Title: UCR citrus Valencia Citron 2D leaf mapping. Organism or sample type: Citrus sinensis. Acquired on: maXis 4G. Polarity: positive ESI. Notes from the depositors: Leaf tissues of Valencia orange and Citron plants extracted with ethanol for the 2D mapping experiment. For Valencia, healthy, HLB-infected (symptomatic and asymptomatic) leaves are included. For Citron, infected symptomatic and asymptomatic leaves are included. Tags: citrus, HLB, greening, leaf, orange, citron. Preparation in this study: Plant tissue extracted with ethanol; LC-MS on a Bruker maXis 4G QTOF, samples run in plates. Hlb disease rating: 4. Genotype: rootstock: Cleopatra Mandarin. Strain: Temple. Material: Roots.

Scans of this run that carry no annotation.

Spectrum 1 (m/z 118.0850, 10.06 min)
M/Z	Int. (%)
76.0358	5
76.9326	3
118.0844	100

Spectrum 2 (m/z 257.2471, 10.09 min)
M/Z	Int. (%)
83.0819	25
103.0748	49
162.1339	33
202.0277	40
208.9308	32
212.9557	28
213.8755	28
216.0237	27
217.0481	26
229.0486	26
232.9203	27
233.9017	41
233.9384	53
234.9341	31
234.9609	56
238.2139	39
252.9460	100
253.9307	28

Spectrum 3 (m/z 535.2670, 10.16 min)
M/Z	Int. (%)
175.1300	5
282.2735	4
321.9136	4
357.8130	4
380.8497	4
404.1857	3
418.7889	4
419.2277	8
434.2468	6
435.2563	11
447.2106	10
449.2587	4
450.8164	4
497.8119	3
506.2406	5
507.2677	6
510.4730	4
535.2729	100

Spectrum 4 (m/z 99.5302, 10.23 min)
M/Z	Int. (%)
90.5265	24
97.0073	100

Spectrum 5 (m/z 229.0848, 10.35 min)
M/Z	Int. (%)
119.9681	10
129.0688	8
145.0640	5
145.9247	9
145.9540	7
156.9725	8
159.0450	18
164.9272	10
164.9571	8
175.0291	9
181.9742	5
186.9535	12
205.9341	13
213.9997	11
219.9244	8
227.0732	9
229.0809	100

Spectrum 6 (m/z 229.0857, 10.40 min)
M/Z	Int. (%)
142.0244	10
155.0561	13
162.1087	8
163.9350	10
163.9593	9
175.0405	22
175.0774	13
176.0203	9
181.9523	8
186.0615	9
187.0261	18
194.8784	10
196.0886	10
204.8929	8
204.9276	10
211.0732	8
214.0609	20
229.0824	100

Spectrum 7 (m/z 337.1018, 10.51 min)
M/Z	Int. (%)
109.0922	9
248.9445	5
253.9088	10
260.8883	10
263.8337	8
277.1439	13
295.2552	5
297.8981	11
299.3530	5
308.9067	10
310.8484	8
312.8976	8
318.8962	12
326.1892	11
329.8904	10
333.8589	17
335.1400	6
337.1026	100

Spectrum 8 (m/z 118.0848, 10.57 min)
M/Z	Int. (%)
94.9419	9
96.9941	6
105.9359	8
118.0855	100

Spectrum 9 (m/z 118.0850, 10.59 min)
M/Z	Int. (%)
116.9710	15
117.0635	12
117.9576	15
118.0848	100
118.1200	3

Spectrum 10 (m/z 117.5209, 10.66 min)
M/Z	Int. (%)
76.9306	69
104.5376	69
106.5167	100
115.5198	94

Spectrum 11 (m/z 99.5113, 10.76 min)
M/Z	Int. (%)
88.0029	44
90.5052	36
96.9925	59
97.0160	45
99.5124	100

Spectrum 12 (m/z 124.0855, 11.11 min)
M/Z	Int. (%)
83.0610	2
84.0455	4
115.9639	3
116.9695	1
124.0848	100

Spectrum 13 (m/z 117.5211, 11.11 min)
M/Z	Int. (%)
76.9326	100
93.9443	33
94.9449	51
100.1114	63

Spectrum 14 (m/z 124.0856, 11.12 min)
M/Z	Int. (%)
84.0460	2
97.0732	2
102.9552	2
124.0858	100

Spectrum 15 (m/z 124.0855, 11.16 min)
M/Z	Int. (%)
83.0586	1
83.9348	2
99.0242	2
115.9595	2
122.0371	2
124.0851	100

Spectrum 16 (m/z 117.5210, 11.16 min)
M/Z	Int. (%)
94.9434	100

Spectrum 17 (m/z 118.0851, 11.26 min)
M/Z	Int. (%)
76.9306	2
118.0850	100

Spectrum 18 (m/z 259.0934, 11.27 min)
M/Z	Int. (%)
157.0603	43
157.0957	62
161.0500	68
189.0556	79
198.9164	66
201.0506	51
201.0723	45
203.0679	75
215.0304	40
215.0601	57
228.0173	42
229.0520	79
234.9419	42
235.8885	43
236.8995	45
242.9542	100
254.9332	42
257.2596	47

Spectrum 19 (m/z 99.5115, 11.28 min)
M/Z	Int. (%)
88.0036	32
96.0093	10
97.0063	100
97.0271	32

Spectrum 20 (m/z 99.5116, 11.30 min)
M/Z	Int. (%)
88.0047	82
88.0208	30
97.0080	100
97.9995	47

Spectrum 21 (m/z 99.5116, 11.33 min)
M/Z	Int. (%)
88.0046	35
89.0014	21
97.0079	100
97.0279	13
98.0074	18

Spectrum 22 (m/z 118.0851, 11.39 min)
M/Z	Int. (%)
92.9473	5
94.9422	3
97.9429	4
106.9347	4
114.0169	6
115.0935	2
118.0844	100

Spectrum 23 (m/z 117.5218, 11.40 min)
M/Z	Int. (%)
94.9440	57
103.8681	100
112.9529	83
115.9617	73

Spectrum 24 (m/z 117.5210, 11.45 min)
M/Z	Int. (%)
94.9427	100

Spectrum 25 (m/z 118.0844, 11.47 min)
M/Z	Int. (%)
94.9307	2
95.9498	2
112.9503	3
115.9605	3
118.0853	100

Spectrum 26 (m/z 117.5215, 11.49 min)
M/Z	Int. (%)
76.9329	100
105.0180	92
112.9516	42

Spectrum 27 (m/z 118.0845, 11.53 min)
M/Z	Int. (%)
76.9320	3
94.9394	3
118.0839	100

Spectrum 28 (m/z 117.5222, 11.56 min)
M/Z	Int. (%)
76.9332	100
77.9324	63
94.9371	89

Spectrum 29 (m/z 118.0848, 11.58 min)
M/Z	Int. (%)
76.9319	14
82.0197	10
118.0848	100

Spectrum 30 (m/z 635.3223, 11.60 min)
M/Z	Int. (%)
251.9011	6
300.9931	5
343.1490	5
406.1052	5
433.2329	9
445.1970	7
447.2276	12
460.2179	8
461.2304	6
462.2372	7
519.2433	10
521.2424	7
536.2725	7
561.2821	15
561.4202	5
563.3028	14
591.6245	6
635.3249	100

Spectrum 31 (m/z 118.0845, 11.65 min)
M/Z	Int. (%)
75.1104	5
76.9332	6
94.9436	4
118.0865	100

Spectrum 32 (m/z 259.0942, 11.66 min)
M/Z	Int. (%)
116.9708	22
177.0402	25
189.0259	23
200.8597	36
203.0354	30
214.1061	28
215.0294	28
215.1220	23
217.0464	28
217.8661	20
228.0726	36
229.0497	52
230.0576	19
235.8974	100
242.0995	22
242.8979	35
243.0966	26
246.9039	28

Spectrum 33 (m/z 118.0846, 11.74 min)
M/Z	Int. (%)
85.9446	3
94.9434	5
104.9401	3
111.9656	4
118.0856	100

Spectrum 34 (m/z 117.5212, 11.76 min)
M/Z	Int. (%)
112.9504	100

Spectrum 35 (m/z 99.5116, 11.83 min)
M/Z	Int. (%)
87.9997	33
88.0572	19
97.0081	100
98.0065	18

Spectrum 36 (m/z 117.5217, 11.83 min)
M/Z	Int. (%)
76.9287	100
100.0346	95

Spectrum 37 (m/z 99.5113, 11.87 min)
M/Z	Int. (%)
88.0035	24
97.0084	36
98.0029	8
99.5107	100

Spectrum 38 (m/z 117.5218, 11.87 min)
M/Z	Int. (%)
100.0365	100

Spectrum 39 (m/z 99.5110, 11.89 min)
M/Z	Int. (%)
74.9366	16
96.9939	33
97.0091	100

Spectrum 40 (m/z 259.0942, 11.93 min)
M/Z	Int. (%)
90.9787	16
131.0407	10
189.0471	5
203.0556	6
205.0311	11
213.0561	9
216.1111	8
217.0860	9
229.0478	12
231.0621	12
234.9033	14
243.0623	8
244.0692	6
251.9021	11
253.9036	22
255.8980	12
259.0926	100

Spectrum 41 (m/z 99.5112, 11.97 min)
M/Z	Int. (%)
88.0032	79
97.0085	100
97.0987	28
98.0076	46

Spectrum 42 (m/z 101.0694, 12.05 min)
M/Z	Int. (%)
83.0645	6
88.9939	6
98.0055	11
101.0703	100

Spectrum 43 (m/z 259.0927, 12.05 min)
M/Z	Int. (%)
90.9747	15
121.0630	11
139.9797	15
161.0596	11
189.0480	10
198.9151	9
202.0272	10
215.1153	12
229.0471	11
229.7486	11
231.8798	8
234.8951	15
234.9346	11
235.8986	10
243.8925	14
251.8795	9
253.9037	10
259.0944	100

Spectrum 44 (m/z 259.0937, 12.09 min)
M/Z	Int. (%)
74.9387	13
90.9743	10
113.0301	12
116.9707	12
141.0725	12
199.0725	17
213.2110	20
215.8888	11
217.0513	17
227.0692	12
229.0729	11
230.0467	12
236.8961	9
241.0913	17
243.0672	22
253.9031	23
257.2652	16
259.0932	100

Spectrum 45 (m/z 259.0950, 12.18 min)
M/Z	Int. (%)
87.0684	13
90.9799	17
119.9514	10
132.9870	9
176.0486	28
184.8859	10
189.0502	10
201.0569	10
205.0472	14
216.1222	10
232.8755	13
236.9177	10
241.0856	12
243.0610	13
252.9125	10
253.9053	21
257.1752	12
259.0929	100

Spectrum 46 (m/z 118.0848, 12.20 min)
M/Z	Int. (%)
76.9329	4
94.9386	4
105.9447	6
112.9534	13
115.1569	8
118.0849	100

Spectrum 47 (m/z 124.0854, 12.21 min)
M/Z	Int. (%)
83.0579	1
85.0254	1
107.0599	1
108.0025	1
116.9716	1
124.0856	100

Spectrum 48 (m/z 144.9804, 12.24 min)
M/Z	Int. (%)
86.9222	6
102.0658	5
116.0818	10
116.9712	8
117.9765	5
121.9643	44
123.9638	17
135.9694	9
144.9798	100

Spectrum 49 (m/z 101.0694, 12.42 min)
M/Z	Int. (%)
89.0013	5
92.9492	5
98.0058	7
99.0035	4
101.0695	100

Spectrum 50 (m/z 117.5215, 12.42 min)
M/Z	Int. (%)
94.9424	100

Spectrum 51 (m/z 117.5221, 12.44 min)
M/Z	Int. (%)
75.9256	94
75.9447	66
76.9338	100
94.9414	75
100.9542	44
104.9386	69
105.9530	62

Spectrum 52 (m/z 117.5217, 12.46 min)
M/Z	Int. (%)
76.9328	100
97.9923	92

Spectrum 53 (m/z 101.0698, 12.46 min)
M/Z	Int. (%)
88.5062	5
97.5119	3
98.0083	18
101.0693	100

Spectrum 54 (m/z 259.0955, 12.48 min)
M/Z	Int. (%)
123.0534	8
161.0437	7
162.0465	12
188.0843	9
189.0645	8
199.8668	8
201.0474	12
202.0253	11
205.0462	12
217.0491	21
227.0509	9
227.0746	9
229.0490	27
230.1188	12
235.8820	8
237.8941	8
241.0747	9
259.0990	100

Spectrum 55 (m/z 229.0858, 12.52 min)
M/Z	Int. (%)
104.0503	11
116.9492	9
118.9678	11
119.9714	8
125.0666	10
130.0623	14
134.0641	9
141.9840	7
142.9894	9
145.9592	13
147.0465	8
149.9503	7
161.0012	6
163.9709	9
170.0732	10
211.1677	14
213.0521	8
229.0827	100

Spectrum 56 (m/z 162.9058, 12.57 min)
M/Z	Int. (%)
117.9794	36
118.9642	64
119.9732	97
123.0908	61
124.9685	100
136.0401	76
136.0620	79
137.0405	70
143.9469	67
146.0709	67
147.0901	52

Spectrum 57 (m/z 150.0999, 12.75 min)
M/Z	Int. (%)
108.0552	12
123.0914	8
136.0898	7
150.0975	100

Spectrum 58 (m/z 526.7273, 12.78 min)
M/Z	Int. (%)
136.9805	9
158.1379	18
181.0932	9
184.8872	21
185.9820	13
190.9009	100
191.8989	16
226.9444	11
258.9845	11
259.1151	12
295.8680	12
358.8089	12
359.8169	9
478.7494	10
483.6987	9
484.9149	9
524.3276	10
524.8137	11

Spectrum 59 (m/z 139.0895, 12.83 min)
M/Z	Int. (%)
80.9515	77
101.0679	91
111.0207	100
121.9535	73
126.9644	68
127.9613	73
133.9754	95

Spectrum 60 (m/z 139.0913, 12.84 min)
M/Z	Int. (%)
74.9379	21
78.9308	23
93.0425	25
97.0760	17
98.0218	29
115.9610	10
116.9711	100
118.9599	21
121.0665	30
123.0785	18
124.0538	22
125.9765	28
126.9627	24
133.9783	28

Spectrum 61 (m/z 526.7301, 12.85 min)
M/Z	Int. (%)
80.9464	9
87.0421	9
155.1052	9
184.8870	10
187.9490	9
190.9011	100
208.9109	35
210.9050	9
242.9934	12
247.0917	14
284.8189	12
301.1783	13
318.7765	9
325.0027	11
325.0323	19
394.7600	14
458.9858	9
464.9485	12

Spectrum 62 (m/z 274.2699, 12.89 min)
M/Z	Int. (%)
85.0654	10
88.0757	10
137.0846	10
146.0876	17
147.0510	9
180.0696	11
218.1544	9
224.0544	10
233.1044	10
238.2008	11
240.8517	6
274.2738	100

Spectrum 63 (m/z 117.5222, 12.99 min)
M/Z	Int. (%)
76.9340	100
94.9453	46
95.9508	54
97.0071	97
100.0385	64
115.9629	54

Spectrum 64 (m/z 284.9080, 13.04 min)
M/Z	Int. (%)
118.9688	13
193.8753	15
210.8833	53
211.8845	16
215.8865	13
220.8771	24
228.8934	44
233.8970	38
238.8804	15
243.8804	19
245.8942	16
251.9153	14
256.1296	17
261.8957	100
262.9006	34
267.9032	15
279.9044	34
283.1910	15

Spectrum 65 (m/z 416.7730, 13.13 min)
M/Z	Int. (%)
80.9467	100
173.0923	10
190.9021	19
192.9804	16
195.1313	11
200.1250	9
209.0757	9
243.8819	7
248.8606	22
256.8908	8
284.8164	12
351.6682	9
352.2885	8
369.8969	12
375.7292	10
376.0296	7
398.1690	9
414.0496	7

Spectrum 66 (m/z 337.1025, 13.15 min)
M/Z	Int. (%)
80.9452	10
82.9407	5
94.0763	8
107.9658	10
126.0782	9
181.9910	10
201.0517	8
206.9360	7
218.9284	5
242.8420	7
256.9595	9
278.8599	18
307.8586	5
308.8945	7
329.8914	6
334.8322	6
335.1448	12
337.1041	100

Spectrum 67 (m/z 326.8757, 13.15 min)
M/Z	Int. (%)
90.9616	21
158.9656	17
210.8839	15
215.8794	14
220.8767	21
228.8928	38
233.9063	27
234.8942	16
238.8790	20
239.0697	14
251.9080	27
261.8922	100
262.8913	15
263.8870	30
271.0942	41
279.9034	33
284.9077	32
302.9272	17

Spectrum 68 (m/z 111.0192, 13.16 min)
M/Z	Int. (%)
78.9940	5
88.0045	28
89.0009	11
97.0082	100
97.0848	5
98.0068	27
100.0142	14
100.0709	4
101.0096	6
103.0271	5
106.0128	58
107.0121	33
108.0099	7
109.0185	26
109.1173	5
111.0217	28

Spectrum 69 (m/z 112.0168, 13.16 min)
M/Z	Int. (%)
78.9990	7
79.9951	4
83.0540	4
88.0031	28
89.0004	8
89.0637	2
97.0087	100
98.0059	34
99.9996	5
101.0100	3
106.0141	91
107.0088	12
108.0102	3
109.0180	10
110.0148	10

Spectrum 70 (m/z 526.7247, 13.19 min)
M/Z	Int. (%)
82.9484	12
146.9148	10
147.0471	15
158.9643	19
189.9902	11
190.8521	11
190.9011	100
191.8987	36
208.9105	35
210.9146	12
226.9524	24
320.8523	10
339.1919	11
356.2068	11
361.2335	12
416.7436	14
422.8060	10
478.7437	12

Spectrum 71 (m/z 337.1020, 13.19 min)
M/Z	Int. (%)
109.9694	7
133.0706	5
138.8988	9
167.9178	10
188.0475	6
200.8633	13
240.0312	7
255.1194	7
264.8964	6
280.8463	13
290.8555	17
318.1383	9
318.1742	8
334.8944	9
337.1046	100

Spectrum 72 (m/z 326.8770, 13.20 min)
M/Z	Int. (%)
86.0969	15
90.9784	32
117.9595	12
145.0887	16
185.0587	12
210.8828	11
233.8990	66
252.9093	12
256.8887	26
261.7747	14
261.7943	13
261.8940	100
263.8939	23
264.8905	14
271.0951	18
279.9062	46
285.9130	14
302.9256	12

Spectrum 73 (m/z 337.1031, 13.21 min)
M/Z	Int. (%)
162.9099	17
184.8911	8
192.8937	8
252.1146	6
275.1468	5
297.2014	4
300.2808	4
306.8602	12
313.8651	5
320.2916	6
335.1395	4
335.1836	5
337.1053	100

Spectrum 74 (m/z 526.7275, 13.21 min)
M/Z	Int. (%)
90.9759	17
180.1285	7
185.8861	9
188.9528	7
190.9004	100
191.9028	11
192.0703	7
208.9111	27
248.9829	7
282.9175	9
298.3399	8
384.2498	9
403.0832	8
418.7768	11
461.6952	8
480.0331	7
485.9088	8
524.3799	8
